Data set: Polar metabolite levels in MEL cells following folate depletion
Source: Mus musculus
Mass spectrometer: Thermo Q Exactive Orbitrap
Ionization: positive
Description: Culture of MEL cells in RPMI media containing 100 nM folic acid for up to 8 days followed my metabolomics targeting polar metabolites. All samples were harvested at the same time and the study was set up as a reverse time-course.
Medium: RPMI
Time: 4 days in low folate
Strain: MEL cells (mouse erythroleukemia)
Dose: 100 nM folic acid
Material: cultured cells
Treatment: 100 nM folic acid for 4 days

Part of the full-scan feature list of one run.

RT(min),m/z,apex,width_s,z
19.54,546.803,1.3e5,8,-
19.54,652.765,1.3e5,10,-
19.54,251.895,1.3e5,8,-
19.54,674.747,1.0e5,12,-
19.54,714.767,9.6e4,10,-
19.54,336.871,7.4e4,7,-
19.54,139.050,7.0e4,10,-
19.54,736.746,7.0e4,6,-
19.54,330.876,6.5e4,7,-
19.54,798.746,6.0e4,7,-
19.54,214.180,5.6e4,7,-
19.56,224.912,2.4e5,10,-
19.56,228.909,1.7e5,7,-
19.56,586.820,1.3e5,9,-
19.56,608.802,1.3e5,10,-
19.56,648.820,1.1e5,10,-
19.56,630.784,1.1e5,10,-
19.56,564.838,1.1e5,10,-
19.56,670.803,1.1e5,12,-
19.56,692.783,1.1e5,7,-
19.56,608.776,1.1e5,12,-
19.56,279.159,1.0e5,20,1
19.56,732.803,7.1e4,7,-
19.57,268.902,2.7e5,7,-
19.57,440.838,2.6e5,10,-
19.57,502.812,2.1e5,10,-
19.59,312.892,5.6e5,9,1
19.59,418.856,3.9e5,10,-
19.59,252.889,3.2e5,8,-
19.59,396.874,2.5e5,7,1
19.59,542.857,2.3e5,11,1
19.59,480.857,2.1e5,7,-
19.59,584.758,1.3e5,6,-
19.59,374.892,1.0e5,7,-
19.59,195.123,9.2e4,16,-
19.59,624.775,8.1e4,6,-
19.59,196.938,6.6e4,12,-
19.59,252.896,6.1e4,7,-
19.59,226.180,5.5e4,20,-
19.59,328.881,6.0e4,9,-
